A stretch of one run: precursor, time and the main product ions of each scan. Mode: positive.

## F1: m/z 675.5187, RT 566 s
95.0850[869];207.1106[722];225.0729[954];311.1431[710];323.2537[1077];335.2709[710];337.1026[1028];337.2234[979]
365.1357[2362];545.3822[2998];546.3806[1261];547.4183[722];673.5025[1726];675.5131[9999]

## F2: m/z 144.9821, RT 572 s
103.9604[1661];116.9618[332];121.8837[1692];121.9659[9999];123.9711[1178];144.9810[6767]

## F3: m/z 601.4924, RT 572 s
95.0875[924];119.0907[775];160.0749[954];175.1398[1207];291.2780[790];319.2059[969];349.2467[1296];357.9800[790]
365.0544[894];446.2812[805];543.6095[790];599.4301[1252];599.5068[1341];601.4885[9999]

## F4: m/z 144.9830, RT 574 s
103.9348[1640];121.9414[2106];121.9653[6967];144.9811[9999]

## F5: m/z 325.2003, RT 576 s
137.0012[1085];234.1581[668];290.2303[451];325.2005[9999]

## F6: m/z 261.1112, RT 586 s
260.0645[969];261.1138[9999]

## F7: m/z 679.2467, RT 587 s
243.0484[651];277.2130[730];337.0616[759];337.1073[8412];365.0154[789];365.1320[9999];366.1259[1943];395.2580[631]
425.2444[956];479.3895[680];522.3427[661];677.4855[1361];677.5305[2287];677.5709[1420]

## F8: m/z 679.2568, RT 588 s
248.2416[566];334.2312[558];337.0371[636];337.1107[5273];338.1222[830];365.0548[644];365.1415[9999];366.0930[504]
366.1378[2607];505.3530[465];561.3654[791];676.5449[822];677.4744[558];677.5309[1893]

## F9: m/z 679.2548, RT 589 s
149.0935[549];223.1265[549];337.0056[1133];337.0580[678];337.1034[4506];338.0946[1099];365.1348[9999];366.1152[764]
366.1537[1579];394.2866[549];561.3757[584];676.5887[695];677.4835[601];677.5399[2722]

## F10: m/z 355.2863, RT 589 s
119.0898[2456];266.1310[1433];279.2533[1316];295.1997[1316];336.1789[1462];353.2392[731];355.2836[9999]

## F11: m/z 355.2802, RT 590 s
97.1036[6585];168.9576[2195];172.1167[6707];229.1346[6342];317.1945[9999];353.2359[2804];353.4048[2317]

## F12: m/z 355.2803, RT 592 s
179.1405[1571];223.0534[1543];233.0694[371];337.2157[914];353.2472[629];355.2798[9999]

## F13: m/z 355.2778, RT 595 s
148.1056[1438];187.1438[1872];339.0057[867];353.2978[776];355.2800[9999]

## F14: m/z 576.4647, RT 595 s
181.1447[900];195.1445[1086];261.1081[2585];264.0367[871];297.2741[972];334.2344[3257];335.2520[1385];337.1013[5629]
352.2012[1100];352.2513[9999];353.2539[2099];365.1371[5058];558.4492[900];576.4715[4599]

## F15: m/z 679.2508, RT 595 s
200.9466[242];320.1031[234];337.1090[4401];338.1036[1413];365.0197[260];365.1368[9999];365.9806[289];366.0642[245]
366.1408[1996];367.1527[234];392.9489[223];620.4443[282];676.5327[348];677.5383[707]

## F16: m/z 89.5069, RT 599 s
87.0051[8442];87.5031[9999]

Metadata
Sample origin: Homo sapiens
MS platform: maXis
Preparation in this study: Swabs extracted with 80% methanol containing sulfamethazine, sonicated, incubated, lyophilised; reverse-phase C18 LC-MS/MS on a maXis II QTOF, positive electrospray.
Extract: 80% methanol
Material: skin swab
Treatment: decomposition of donor body outdoors
Method: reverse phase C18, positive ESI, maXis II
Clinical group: deceased
Data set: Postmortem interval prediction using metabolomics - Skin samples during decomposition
